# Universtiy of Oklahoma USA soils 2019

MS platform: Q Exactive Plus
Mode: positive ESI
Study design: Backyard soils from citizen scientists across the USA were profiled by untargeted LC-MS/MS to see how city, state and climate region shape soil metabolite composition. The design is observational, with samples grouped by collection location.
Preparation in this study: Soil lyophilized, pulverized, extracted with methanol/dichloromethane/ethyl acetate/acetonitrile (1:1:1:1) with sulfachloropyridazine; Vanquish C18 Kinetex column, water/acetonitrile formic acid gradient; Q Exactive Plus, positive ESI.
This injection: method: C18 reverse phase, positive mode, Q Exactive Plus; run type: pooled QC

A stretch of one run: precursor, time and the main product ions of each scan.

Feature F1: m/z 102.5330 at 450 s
data = {56.966: 1000, 70.013: 113, 79.018: 395, 88.024: 218}

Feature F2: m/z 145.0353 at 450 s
data = {62.930: 541, 97.008: 71, 103.956: 149, 121.966: 1000, 122.019: 538, 145.035: 146}

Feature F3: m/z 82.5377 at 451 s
data = {55.055: 1000, 55.893: 823, 61.940: 828, 77.902: 761}

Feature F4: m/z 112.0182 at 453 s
data = {56.965: 95, 73.033: 46, 77.013: 158, 79.997: 62, 84.081: 48, 88.004: 45, 89.002: 1000, 98.007: 692, 112.018: 188}

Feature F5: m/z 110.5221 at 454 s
data = {56.966: 57, 69.045: 75, 72.938: 72, 77.999: 105, 87.004: 1000, 88.005: 365, 88.023: 57, 96.010: 107, 97.010: 165, 99.014: 77}

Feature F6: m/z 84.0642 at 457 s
data = {56.050: 1000}

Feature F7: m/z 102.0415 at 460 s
data = {56.965: 1000, 70.013: 135, 79.018: 429, 88.023: 221}

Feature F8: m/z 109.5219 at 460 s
data = {69.045: 48, 72.937: 45, 77.999: 167, 86.007: 56, 87.004: 1000, 96.010: 113, 98.014: 73}

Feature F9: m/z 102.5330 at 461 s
data = {56.965: 1000, 70.013: 114, 79.018: 372, 88.024: 170}

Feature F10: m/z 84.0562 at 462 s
data = {56.050: 483, 73.076: 29, 84.056: 1000}

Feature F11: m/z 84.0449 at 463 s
data = {56.050: 178, 84.045: 1000}

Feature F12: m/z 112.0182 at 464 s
data = {77.013: 146, 88.005: 68, 89.002: 1000, 95.024: 41, 98.007: 541, 107.013: 47, 112.018: 208}
